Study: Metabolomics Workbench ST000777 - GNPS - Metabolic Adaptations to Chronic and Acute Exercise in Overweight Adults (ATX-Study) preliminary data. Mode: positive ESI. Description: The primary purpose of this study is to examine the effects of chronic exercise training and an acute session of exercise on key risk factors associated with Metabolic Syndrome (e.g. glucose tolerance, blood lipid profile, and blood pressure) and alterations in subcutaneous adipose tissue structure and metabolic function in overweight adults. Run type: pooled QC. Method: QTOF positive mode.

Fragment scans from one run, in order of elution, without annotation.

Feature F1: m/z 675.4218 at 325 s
184.0717:8 615.1826:24 617.1599:6 617.1870:8 675.4233:100

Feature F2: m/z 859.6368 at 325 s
301.1451:2 413.2665:100 469.3265:4 469.3633:18 859.6359:40

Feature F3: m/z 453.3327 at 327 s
171.0979:2 187.0360:12 349.0449:2 366.2413:1 393.1903:2 417.3605:2 417.3785:3 435.3819:20 436.3784:3 453.3351:100

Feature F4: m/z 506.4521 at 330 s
59.0636:46 60.0871:15 88.1137:37 88.1203:11 116.1513:4 506.4466:100

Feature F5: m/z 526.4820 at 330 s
100.1146:12 193.0863:19 193.0984:5 221.0806:100 239.0785:30 491.3577:13

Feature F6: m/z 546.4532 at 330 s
100.1138:72 123.1199:12 165.0967:14 407.3708:28 472.4348:12 473.4176:37 546.4533:100

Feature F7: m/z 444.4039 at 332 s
133.0844:8 165.0924:9 185.1167:65 203.1262:8 297.2440:8 315.1798:38 371.2321:12 427.3050:71 427.3758:100 444.4041:27

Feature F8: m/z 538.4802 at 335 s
88.1146:27 264.2687:12 281.0516:12 391.3146:10 391.3328:5 451.3777:37 538.4794:100

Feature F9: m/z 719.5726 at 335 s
124.9954:1 184.0726:34 185.0777:2 519.4754:7 520.5123:2 604.5428:11 719.5673:100

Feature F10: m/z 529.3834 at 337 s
102.1296:2 413.2651:2 456.3777:1 469.3633:100 529.3788:48

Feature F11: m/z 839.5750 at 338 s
146.0450:1 253.2495:1 449.3595:7 579.5336:100 654.5565:2 752.4140:1 754.5206:1 822.4602:2 822.5430:11 839.5641:21

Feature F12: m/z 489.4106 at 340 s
131.0865:7 149.0957:7 165.0910:6 177.0905:21 191.1432:5 233.1545:4 373.3063:4 401.3802:5 411.3628:4 429.3713:100

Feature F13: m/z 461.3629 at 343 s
59.0653:3 85.1020:2 149.0280:9 153.0605:7 155.0726:4 403.3460:4 419.3457:15 461.3679:100

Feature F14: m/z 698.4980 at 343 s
105.0647:1 105.0748:2 119.0834:2 129.0509:1 413.3191:15 638.1441:3 638.1548:7 653.4389:18 681.4727:9 698.4924:100

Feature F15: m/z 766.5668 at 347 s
184.0739:4 577.5229:100 577.5562:8 580.5334:6 581.5379:17 581.5757:4 618.1836:4 725.5666:9 749.5000:6 766.5568:32

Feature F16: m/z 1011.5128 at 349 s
143.1180:16 143.1542:72 723.5460:2 725.5748:2 869.3553:4 891.3309:1 951.3618:13 967.3835:1 967.4164:4 1011.5034:100

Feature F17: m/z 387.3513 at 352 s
97.0668:1 109.0683:1 110.0682:4 131.0739:4 327.0750:28 369.3329:17 387.3513:100

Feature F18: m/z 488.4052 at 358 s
88.1095:9 133.0841:20 165.0908:15 209.1270:6 227.2035:6 233.1904:7 277.2149:10 359.2073:55 439.3483:15 471.3325:100

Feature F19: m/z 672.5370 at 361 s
311.2579:16 362.2488:7 399.2709:12 413.2796:9 413.2927:17 427.3081:17 509.4555:73 523.4797:21 531.4886:7 672.5304:100

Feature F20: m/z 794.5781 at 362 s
184.0728:100 446.9869:19 577.5132:10 603.5251:21 699.2690:89 707.5394:34 711.2971:11 729.3099:9 735.4274:34 759.3729:17

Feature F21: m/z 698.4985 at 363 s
119.0866:18 413.3242:3 547.3998:5 561.3777:3 594.1807:2 638.1551:11 663.4554:1 681.4686:100 698.4962:41

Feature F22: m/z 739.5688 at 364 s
59.0632:1 556.5051:16 680.4978:27 739.5652:100

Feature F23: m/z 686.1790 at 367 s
207.0318:7 223.0632:7 266.9987:5 281.0515:26 297.0818:9 341.0165:9 355.0706:66 371.1007:37 429.0898:14 686.1801:100

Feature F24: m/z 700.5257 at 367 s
119.0865:12 120.0892:6 264.2681:13 502.4955:2 520.5046:11 548.4050:2 549.4028:4 682.4755:5 682.5584:27 683.4772:100

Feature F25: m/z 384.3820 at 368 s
57.0735:6 73.0316:8 100.1146:2 121.0645:7 133.0871:3 165.0926:4 227.1266:17 255.1244:31 311.2933:26 384.3833:100

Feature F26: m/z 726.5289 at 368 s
119.0892:12 119.0934:2 335.1280:7 543.4891:11 667.4682:12 681.4221:6 681.4695:40 726.5262:100

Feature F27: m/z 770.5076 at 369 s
184.0744:8 327.2901:2 579.5338:16 580.5341:28 581.5408:100 711.4074:2 752.5439:1 753.5491:10

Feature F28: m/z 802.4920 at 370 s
184.0640:3 445.1989:25 532.2357:29 603.5425:15 617.5456:38 715.4577:100 719.5739:2 744.5367:27 772.5156:6

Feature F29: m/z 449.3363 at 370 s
59.0648:63 449.3385:100

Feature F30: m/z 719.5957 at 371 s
86.0979:1 124.9996:1 184.0731:47 185.0761:17 186.0774:7 701.5864:3 719.5935:100

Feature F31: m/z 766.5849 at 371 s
184.0730:5 579.5339:17 580.5366:24 581.5395:100 625.5083:3

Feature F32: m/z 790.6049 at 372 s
184.0730:27 603.5402:3 604.5289:3 605.5456:57 649.5104:4 717.5702:2 732.5505:100 734.4710:2

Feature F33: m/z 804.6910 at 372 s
184.0729:21 413.2646:6 414.2732:8 599.4954:1 619.5462:3 621.4827:13 699.5735:1 717.5881:100 745.4714:18 804.6852:3

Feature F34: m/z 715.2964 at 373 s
184.0706:42 616.1588:100 616.1832:35

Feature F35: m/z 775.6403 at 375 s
184.0732:23 195.0017:3 581.5389:2 603.5258:1 616.1696:1 616.1954:1 715.2879:1 717.5876:100 775.6376:17

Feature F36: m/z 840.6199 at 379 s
184.0735:13 655.5638:57 780.5395:2 782.5674:100

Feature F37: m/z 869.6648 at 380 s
184.0727:11 751.2769:1 751.3174:2 782.5672:100 791.3118:1 809.4600:3 809.5047:2 811.5698:3 811.6029:3 869.6727:6

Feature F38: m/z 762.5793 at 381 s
164.0093:1 184.0731:11 185.0760:4 186.0771:4 187.0779:1 577.5190:9 621.4825:8 703.4611:1 719.4600:5 762.5798:100

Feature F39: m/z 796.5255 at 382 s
162.9567:1 579.5349:8 580.5364:36 607.5462:1 613.4558:1 737.4506:17 778.5637:1 779.4924:1 779.5606:6 796.5195:100

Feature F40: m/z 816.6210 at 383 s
184.0733:13 631.5645:7 758.5674:100 816.6161:26

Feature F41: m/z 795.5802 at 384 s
184.0721:4 262.0488:5 579.5324:100 700.2430:4 700.2769:5 778.4944:5 778.5267:3 778.5601:12 780.5495:5 781.5776:4

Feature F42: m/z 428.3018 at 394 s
73.0296:7 88.1157:4 100.1131:3 102.1286:4 121.0619:9 165.0904:5 183.1106:3 271.1549:42 299.1504:14 428.3012:100

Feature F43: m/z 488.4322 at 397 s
59.0648:4 165.0898:10 327.2446:8 359.1967:18 359.2263:8 430.3806:100 471.3106:9 471.3320:27 471.3515:12 488.4290:37

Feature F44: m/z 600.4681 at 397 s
89.0571:2 133.0861:7 415.2493:25 583.4437:15 600.4673:100

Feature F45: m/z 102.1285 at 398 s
53.0080:1 57.0739:1 58.0668:2 60.0473:29 60.0843:29 72.0830:1 74.0983:1 102.1295:100

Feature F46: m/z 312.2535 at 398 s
73.0297:16 73.0358:14 133.0854:32 183.0994:100 239.1487:60 267.1474:53 295.1290:10 295.1893:29 295.2215:61 312.2570:81

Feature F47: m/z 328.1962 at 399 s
73.0303:12 89.0624:10 133.0889:11 177.1139:17 221.1355:10 283.1715:100 293.1446:9 311.1590:17 311.1726:48 328.1937:79

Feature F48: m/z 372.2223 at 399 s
59.0623:12 89.0559:3 133.0860:10 177.1096:4 326.9967:24 327.1863:9 327.2057:28 355.1000:20 355.1914:35 372.2213:100

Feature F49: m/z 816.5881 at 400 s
184.0728:9 611.5391:2 631.5645:14 633.4861:1 743.5902:2 756.5828:2 757.4917:4 757.5043:4 758.5623:22 816.5793:100

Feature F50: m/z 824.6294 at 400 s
184.0717:10 364.2500:2 725.5223:7 737.5643:1 762.4696:8 763.4665:2 764.4562:5 764.4789:14 765.4588:2 766.5694:100

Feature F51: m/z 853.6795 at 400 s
184.0725:13 578.5145:2 580.5345:3 763.4745:3 766.5740:100 768.4868:5 768.5212:4 794.5889:6 795.6254:6 853.6716:9

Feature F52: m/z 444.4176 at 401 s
133.0874:15 135.1182:7 185.1202:6 209.1162:11 233.1918:6 315.1807:56 315.2558:6 321.2390:6 427.3046:100 427.3822:35

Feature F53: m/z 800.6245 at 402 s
184.0734:13 701.5186:1 738.4667:1 740.4706:2 740.5044:1 741.4706:1 742.5723:100 800.6221:20

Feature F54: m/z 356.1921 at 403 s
73.0300:12 89.0628:8 121.0664:25 165.0968:9 227.1288:65 283.1690:20 283.1863:10 311.1674:14 339.2529:24 356.1888:100

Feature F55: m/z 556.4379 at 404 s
257.2150:7 283.2255:8 285.2411:9 339.2855:8 371.2239:35 521.4421:13 521.4623:26 521.4927:9 539.4646:15 556.4352:100

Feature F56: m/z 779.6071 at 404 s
389.2321:2 596.5205:3 596.5457:11 596.5680:1 607.5622:29 617.1719:1 720.4895:2 720.5255:21 777.0464:2 779.5991:100

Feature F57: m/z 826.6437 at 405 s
184.0729:13 436.3551:1 603.5391:1 766.4852:2 766.5776:2 766.6097:1 767.5698:1 768.5852:100 826.6384:19

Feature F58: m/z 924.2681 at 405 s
221.0836:3 281.0479:6 341.0147:10 355.0701:36 371.0993:26 429.0894:21 445.1243:19 503.0932:8 889.2298:23 924.2656:100

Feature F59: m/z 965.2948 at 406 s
59.0638:8 573.5334:100 574.5293:56 574.5494:11 574.5706:18 575.4231:16 575.5377:48 782.5979:10 965.3043:80

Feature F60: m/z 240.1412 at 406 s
73.0332:12 84.0815:3 89.0608:3 127.0882:31 133.0845:7 180.9785:4 195.1171:18 223.1267:48 240.1376:100
